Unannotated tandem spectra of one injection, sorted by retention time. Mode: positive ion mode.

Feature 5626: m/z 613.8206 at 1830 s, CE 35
597.709  33 / 596.506  26 / 595.351  100 / 582.477  68 / 578.597  20 / 577.362  61 / 568.176  9 / 559.357  22 / 552.759  17 / 541.394  12 / 499.111  18 / 451.271  20 / 450.304  27 / 436.517  13 / 433.277  32 / 409.247  20 / 370.446  19 / 361.652  37 / 359.416  9 / 314.293  10 / 270.113  17 / 195.868  9

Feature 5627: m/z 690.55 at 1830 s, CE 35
680.573  14 / 672.143  100 / 666.505  55 / 655.500  31 / 654.292  38 / 647.880  10 / 646.060  11 / 641.412  12 / 639.109  49 / 636.101  14 / 630.345  11 / 609.042  20 / 600.358  21 / 558.774  20 / 534.251  16 / 528.141  39 / 527.159  10 / 509.996  19 / 492.428  17 / 491.202  12 / 401.132  28 / 347.947  13

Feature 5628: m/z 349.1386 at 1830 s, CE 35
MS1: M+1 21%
332.195  100 / 331.285  15 / 218.100  17 / 216.991  6

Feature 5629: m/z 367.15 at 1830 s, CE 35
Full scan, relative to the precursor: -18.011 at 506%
358.002  6 / 350.173  22 / 349.140  100 / 332.237  3 / 331.153  25 / 313.114  7 / 296.235  3 / 275.982  5 / 271.182  11 / 254.229  3 / 247.121  28 / 230.225  4 / 229.180  12 / 205.004  84 / 188.049  20

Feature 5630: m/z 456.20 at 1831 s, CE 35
438.176  100 / 421.192  36 / 420.222  13 / 413.243  5 / 403.142  8 / 402.163  18 / 385.207  17 / 373.186  13 / 372.157  16 / 294.205  3 / 277.348  6

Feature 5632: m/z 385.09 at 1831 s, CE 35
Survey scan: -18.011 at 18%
376.001  13 / 372.868  23 / 367.041  100 / 349.221  20 / 324.996  74 / 306.966  21 / 294.999  74 / 276.992  40 / 264.727  6 / 259.066  6 / 246.925  5 / 222.966  11

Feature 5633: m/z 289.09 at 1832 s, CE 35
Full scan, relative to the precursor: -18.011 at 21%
280.713  7 / 279.997  36 / 271.044  100 / 261.077  5 / 253.083  20 / 243.126  6 / 235.166  7 / 229.238  6 / 224.885  9 / 222.989  5 / 211.020  8 / 207.929  8 / 199.200  7 / 195.159  3 / 193.121  5 / 187.208  4 / 171.091  6 / 169.011  20 / 163.166  5 / 156.956  4 / 150.891  3 / 126.881  21

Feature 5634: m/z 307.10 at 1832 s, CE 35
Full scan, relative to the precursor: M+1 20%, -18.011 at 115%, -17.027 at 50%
298.129  15 / 290.101  5 / 289.189  100 / 279.160  7 / 271.080  37 / 265.189  3 / 261.093  21 / 253.063  8 / 247.150  9 / 242.857  9 / 241.131  10 / 237.083  4 / 228.906  9 / 224.960  3 / 216.790  4 / 210.779  5 / 209.180  6 / 198.861  3 / 181.024  9 / 153.188  4 / 144.911  12 / 126.930  9

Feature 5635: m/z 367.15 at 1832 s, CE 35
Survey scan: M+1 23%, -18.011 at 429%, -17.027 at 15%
350.201  22 / 349.132  100 / 331.133  24 / 313.138  6 / 307.110  4 / 298.016  5 / 276.919  4 / 271.077  12 / 254.200  5 / 247.105  26 / 229.209  4 / 205.057  73 / 188.065  19

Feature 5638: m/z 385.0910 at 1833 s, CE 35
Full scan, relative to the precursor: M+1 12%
376.168  5 / 373.252  9 / 366.974  100 / 356.890  10 / 348.924  58 / 341.025  7 / 337.027  7 / 331.126  10 / 325.004  57 / 306.815  5 / 300.841  3 / 294.955  78 / 289.274  4 / 277.015  43 / 268.708  3 / 264.960  9 / 259.031  10

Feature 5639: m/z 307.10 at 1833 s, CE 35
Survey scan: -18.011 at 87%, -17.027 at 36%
298.353  11 / 290.142  4 / 289.141  100 / 279.216  5 / 271.008  31 / 261.054  10 / 253.002  11 / 247.123  9 / 242.777  5 / 241.080  14 / 226.028  6 / 225.098  5 / 210.955  7 / 199.134  4 / 190.927  3 / 145.010  21

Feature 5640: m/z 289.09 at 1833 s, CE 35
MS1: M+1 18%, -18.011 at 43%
280.015  21 / 271.047  100 / 260.984  6 / 252.939  25 / 247.293  6 / 243.017  8 / 241.091  4 / 235.081  5 / 223.057  6 / 211.141  5 / 201.134  4 / 199.959  6 / 198.891  4 / 193.205  4 / 182.155  4 / 164.847  4 / 162.886  11 / 144.954  12 / 140.867  4 / 137.095  3 / 127.000  27 / 97.028  4

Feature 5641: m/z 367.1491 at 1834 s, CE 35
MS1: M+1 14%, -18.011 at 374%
350.274  24 / 349.127  100 / 332.199  4 / 331.061  21 / 313.116  4 / 306.979  3 / 277.014  4 / 271.154  8 / 247.160  21 / 229.050  11 / 204.974  88 / 188.093  24

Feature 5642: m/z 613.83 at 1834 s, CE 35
605.287  23 / 601.490  13 / 599.832  17 / 596.462  25 / 595.519  100 / 581.468  15 / 578.280  26 / 577.305  18 / 566.419  11 / 554.477  15 / 541.322  9 / 535.090  12 / 530.807  11 / 529.287  7 / 523.799  15 / 512.375  8 / 478.236  10 / 452.243  9 / 451.439  14 / 442.989  9 / 403.294  15 / 340.379  12

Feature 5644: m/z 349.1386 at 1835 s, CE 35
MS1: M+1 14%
331.149  100 / 217.091  17

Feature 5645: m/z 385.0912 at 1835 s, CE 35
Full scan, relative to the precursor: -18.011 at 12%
367.031  100 / 357.157  5 / 349.109  38 / 336.848  3 / 324.990  48 / 318.821  4 / 307.085  6 / 300.931  3 / 294.996  61 / 294.357  4 / 288.985  3 / 276.942  31 / 264.956  4 / 258.834  6

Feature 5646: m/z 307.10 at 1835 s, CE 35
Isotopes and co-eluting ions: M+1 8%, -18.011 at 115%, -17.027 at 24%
298.279  10 / 289.080  100 / 279.242  7 / 271.051  33 / 260.904  25 / 258.955  7 / 253.281  8 / 224.917  5 / 216.988  4 / 215.082  3 / 210.850  8 / 199.068  6 / 181.145  3 / 180.027  4 / 168.888  3 / 164.118  4 / 162.906  3 / 144.957  12

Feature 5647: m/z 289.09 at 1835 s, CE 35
279.951  15 / 271.103  100 / 261.077  7 / 254.089  7 / 253.010  26 / 244.185  4 / 242.981  4 / 241.105  8 / 235.070  11 / 229.118  6 / 223.077  7 / 216.174  6 / 211.175  9 / 208.092  8 / 205.114  6 / 203.094  6 / 200.002  7 / 199.128  4 / 193.040  4 / 173.119  3 / 144.875  11 / 126.996  34

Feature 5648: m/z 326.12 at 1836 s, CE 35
317.296  9 / 309.176  5 / 308.178  59 / 298.155  4 / 291.183  4 / 289.947  74 / 272.008  13 / 270.226  16 / 269.154  100 / 268.178  33 / 259.842  14 / 253.855  5 / 232.944  9 / 215.094  8 / 213.131  10 / 211.113  27 / 175.108  3 / 163.990  5 / 162.880  7 / 127.086  3 / 119.903  7

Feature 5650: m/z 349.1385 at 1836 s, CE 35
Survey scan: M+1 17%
331.179  100 / 217.013  20

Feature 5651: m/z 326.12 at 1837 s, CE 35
308.226  80 / 294.789  5 / 290.926  11 / 289.817  76 / 272.186  18 / 270.292  26 / 269.278  100 / 268.102  30 / 260.263  5 / 247.981  3 / 233.021  4 / 214.978  7 / 213.049  11 / 211.101  30 / 209.001  3 / 183.075  7

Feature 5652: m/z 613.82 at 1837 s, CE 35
596.232  100 / 595.303  57 / 589.270  30 / 581.002  9 / 578.472  11 / 577.120  18 / 570.296  30 / 565.738  5 / 559.193  7 / 541.445  9 / 529.184  16 / 524.299  12 / 500.776  7 / 494.449  16 / 485.256  10 / 466.307  7 / 451.188  20 / 432.359  13 / 364.983  8 / 362.334  8 / 287.034  6 / 188.168  10

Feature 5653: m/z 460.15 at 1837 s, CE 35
442.277  8 / 441.224  6 / 303.005  5 / 298.139  100

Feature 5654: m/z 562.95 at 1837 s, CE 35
549.109  31 / 545.342  56 / 544.300  100 / 535.921  15 / 535.218  37 / 526.287  21 / 503.235  19 / 502.368  34 / 501.131  27 / 487.401  16 / 481.248  22 / 473.317  25 / 448.246  23 / 442.355  17 / 412.335  13 / 408.249  16 / 400.832  26 / 400.170  29 / 391.407  36 / 377.016  19 / 369.040  20 / 287.132  16

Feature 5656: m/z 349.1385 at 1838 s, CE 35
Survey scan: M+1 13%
331.178  100 / 217.114  23

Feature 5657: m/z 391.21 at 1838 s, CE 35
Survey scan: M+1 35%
373.140  100 / 355.242  90 / 307.215  4 / 278.957  9 / 166.910  4 / 148.953  19

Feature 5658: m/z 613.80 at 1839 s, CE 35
596.824  18 / 596.014  100 / 594.876  50 / 578.264  13 / 577.417  13 / 569.177  9 / 558.820  19 / 554.385  8 / 532.803  23 / 523.136  31 / 504.926  10 / 494.247  9 / 487.144  11 / 482.236  10 / 468.921  12 / 459.413  12 / 451.370  27 / 434.337  18 / 433.114  27 / 420.442  16 / 406.207  10 / 325.200  8

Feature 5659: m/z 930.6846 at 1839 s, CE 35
918.037  12 / 915.195  60 / 913.681  6 / 912.667  100 / 911.129  13 / 910.360  42 / 909.416  6 / 908.696  19 / 907.995  7 / 904.900  12 / 902.521  22 / 893.332  13 / 892.132  17 / 885.544  7 / 884.486  6 / 883.685  12 / 881.206  12 / 876.054  6 / 871.498  10

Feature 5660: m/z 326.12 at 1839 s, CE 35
316.972  10 / 309.300  7 / 308.169  41 / 307.294  6 / 295.684  4 / 293.800  3 / 290.816  7 / 289.933  63 / 289.126  20 / 280.270  3 / 272.123  19 / 270.260  18 / 269.186  100 / 268.185  17 / 253.863  5 / 213.012  4 / 212.036  4 / 211.072  30 / 183.029  4 / 162.817  8 / 119.963  5

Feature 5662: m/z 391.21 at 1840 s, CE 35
381.822  5 / 373.213  95 / 355.290  100 / 307.253  5 / 301.214  4 / 278.908  9 / 229.205  4 / 166.982  5 / 149.039  14

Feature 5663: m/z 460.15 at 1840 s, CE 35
442.253  19 / 441.201  10 / 370.140  3 / 342.003  6 / 333.229  5 / 328.225  9 / 298.131  100 / 246.213  4

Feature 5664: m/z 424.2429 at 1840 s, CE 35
407.276  10 / 406.288  67 / 388.261  5 / 376.408  3 / 370.285  4 / 334.274  4 / 305.304  7 / 304.275  76 / 291.970  4 / 274.165  3 / 263.272  14 / 262.220  100 / 217.261  4

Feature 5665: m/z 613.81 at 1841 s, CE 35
605.002  22 / 599.800  9 / 596.247  58 / 595.314  100 / 587.277  8 / 578.719  10 / 577.443  24 / 552.620  7 / 547.293  9 / 532.303  12 / 516.564  6 / 512.201  13 / 487.746  15 / 454.132  4 / 452.280  20 / 434.148  5 / 416.300  6 / 415.694  8 / 355.205  7 / 344.039  5 / 341.375  4 / 320.159  4

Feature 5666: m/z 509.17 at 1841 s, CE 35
500.904  10 / 499.883  16 / 499.267  13 / 491.280  100 / 490.493  42 / 481.189  11 / 473.320  50 / 472.393  13 / 463.322  29 / 455.311  16 / 389.177  29 / 379.339  8 / 377.213  10 / 350.133  15 / 347.105  99 / 329.225  49 / 311.209  30 / 292.164  28 / 254.085  12 / 230.197  8 / 205.034  15 / 188.170  16

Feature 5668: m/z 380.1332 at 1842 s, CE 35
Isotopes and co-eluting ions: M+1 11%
362.224  100 / 290.098  5 / 236.097  18

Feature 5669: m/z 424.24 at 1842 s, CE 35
407.497  4 / 406.326  48 / 388.383  5 / 304.336  41 / 292.118  4 / 276.199  7 / 263.311  6 / 262.173  100

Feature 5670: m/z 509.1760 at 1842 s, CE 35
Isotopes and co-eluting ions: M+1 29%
499.453  18 / 491.131  100 / 490.165  12 / 482.171  13 / 481.277  10 / 473.387  41 / 472.575  10 / 463.051  14 / 455.401  9 / 389.124  8 / 379.115  11 / 371.122  14 / 350.132  11 / 347.162  55 / 330.186  14 / 329.128  35 / 311.184  36 / 292.122  26 / 283.175  15 / 216.981  8 / 205.058  13 / 188.110  23

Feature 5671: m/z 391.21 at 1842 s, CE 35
373.176  99 / 355.172  100 / 307.157  7 / 279.044  8 / 166.943  4 / 148.933  13

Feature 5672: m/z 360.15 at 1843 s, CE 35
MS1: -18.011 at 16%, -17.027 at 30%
351.262  9 / 342.841  10 / 342.130  31 / 324.953  100 / 269.944  13 / 179.935  6

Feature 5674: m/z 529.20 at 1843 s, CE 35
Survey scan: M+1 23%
511.282  100 / 493.215  11 / 367.169  13 / 349.277  12 / 229.108  9 / 205.002  4

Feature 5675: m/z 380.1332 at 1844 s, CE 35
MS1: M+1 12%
362.134  100 / 236.084  18

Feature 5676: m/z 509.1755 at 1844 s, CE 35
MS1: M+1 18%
500.129  67 / 491.333  72 / 490.562  80 / 473.409  25 / 468.979  32 / 467.177  35 / 463.121  28 / 427.824  17 / 425.268  37 / 389.174  34 / 379.266  26 / 367.137  17 / 350.265  69 / 347.087  64 / 329.286  100 / 311.299  62 / 292.007  35 / 283.293  31 / 254.115  25 / 217.145  52 / 205.005  25 / 188.034  43

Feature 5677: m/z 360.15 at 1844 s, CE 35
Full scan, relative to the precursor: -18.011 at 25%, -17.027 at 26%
350.883  7 / 343.140  6 / 342.018  39 / 332.364  9 / 324.882  100 / 314.233  5 / 288.919  7 / 270.063  7 / 162.865  4

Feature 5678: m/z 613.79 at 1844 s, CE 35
604.774  10 / 601.821  6 / 596.249  67 / 595.214  100 / 587.539  6 / 578.504  7 / 577.194  40 / 572.000  9 / 559.332  17 / 548.883  6 / 533.532  12 / 520.433  10 / 500.755  6 / 478.246  17 / 467.149  22 / 463.972  6 / 452.104  9 / 434.709  8 / 433.104  30 / 421.223  6 / 415.267  9 / 413.476  5

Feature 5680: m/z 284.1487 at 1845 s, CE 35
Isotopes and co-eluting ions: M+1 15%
266.176  100

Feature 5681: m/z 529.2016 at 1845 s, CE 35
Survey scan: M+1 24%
511.280  100 / 493.258  14 / 367.143  9 / 349.319  13 / 229.143  10

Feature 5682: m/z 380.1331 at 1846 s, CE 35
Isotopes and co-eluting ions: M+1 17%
362.144  100 / 236.031  20

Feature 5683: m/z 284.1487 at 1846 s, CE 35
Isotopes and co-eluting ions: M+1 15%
267.151  100

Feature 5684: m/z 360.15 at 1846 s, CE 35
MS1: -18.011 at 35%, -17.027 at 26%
342.882  9 / 342.044  32 / 341.417  9 / 332.303  12 / 325.043  100 / 324.198  17 / 314.214  4 / 311.941  4 / 298.251  4 / 289.055  4 / 162.934  5

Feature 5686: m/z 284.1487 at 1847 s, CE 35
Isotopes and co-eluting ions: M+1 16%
266.149  100

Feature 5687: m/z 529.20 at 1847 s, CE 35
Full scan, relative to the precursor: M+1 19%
511.162  100 / 493.206  9 / 367.217  13 / 349.153  9 / 331.202  4 / 271.201  3 / 229.043  13

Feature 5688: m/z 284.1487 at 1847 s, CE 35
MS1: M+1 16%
267.173  100 / 266.330  7

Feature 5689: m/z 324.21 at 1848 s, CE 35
306.128  10 / 288.062  3 / 268.128  100 / 212.105  3

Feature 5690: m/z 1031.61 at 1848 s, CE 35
1016.702  43 / 1014.700  10 / 1013.491  100 / 1011.506  5 / 1010.888  19 / 1008.605  33 / 1007.550  32 / 1006.465  12 / 1005.782  7 / 1004.519  9 / 1003.726  16 / 1002.531  14 / 1001.777  8 / 995.432  22 / 992.622  31

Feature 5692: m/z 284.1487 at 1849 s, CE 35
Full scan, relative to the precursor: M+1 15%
266.148  100

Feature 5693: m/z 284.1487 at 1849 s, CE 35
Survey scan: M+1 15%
267.144  100

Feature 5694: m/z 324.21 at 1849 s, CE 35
306.105  8 / 268.141  100

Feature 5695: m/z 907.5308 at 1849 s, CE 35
894.654  27 / 892.841  16 / 891.987  100 / 889.643  71 / 888.807  8 / 887.874  20 / 887.208  22 / 885.736  26 / 884.531  22 / 881.910  19 / 880.233  18 / 879.338  13 / 878.334  12 / 876.995  11 / 874.439  8 / 871.271  13 / 870.412  9 / 869.697  18 / 868.017  6 / 858.516  10 / 854.205  11

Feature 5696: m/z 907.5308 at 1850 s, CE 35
894.725  100 / 893.000  14 / 892.345  55 / 891.739  63 / 890.721  47 / 889.818  58 / 885.434  18 / 879.773  56

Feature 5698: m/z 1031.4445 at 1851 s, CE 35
1016.478  54 / 1014.240  28 / 1013.504  100 / 1010.431  60 / 1009.525  16 / 1008.504  26 / 1007.479  44 / 1005.517  31 / 1004.514  7 / 1002.765  29 / 1001.735  17 / 999.885  23 / 998.645  34 / 996.649  16 / 995.615  15 / 992.837  38 / 989.449  27 / 986.540  38 / 983.506  12 / 959.026  15 / 935.980  8

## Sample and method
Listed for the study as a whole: food metagenome, blank sample
MS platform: LTQ-FT (Thermo Fisher Scientific)
Sample: food: Honey; organism: food metagenome
Study: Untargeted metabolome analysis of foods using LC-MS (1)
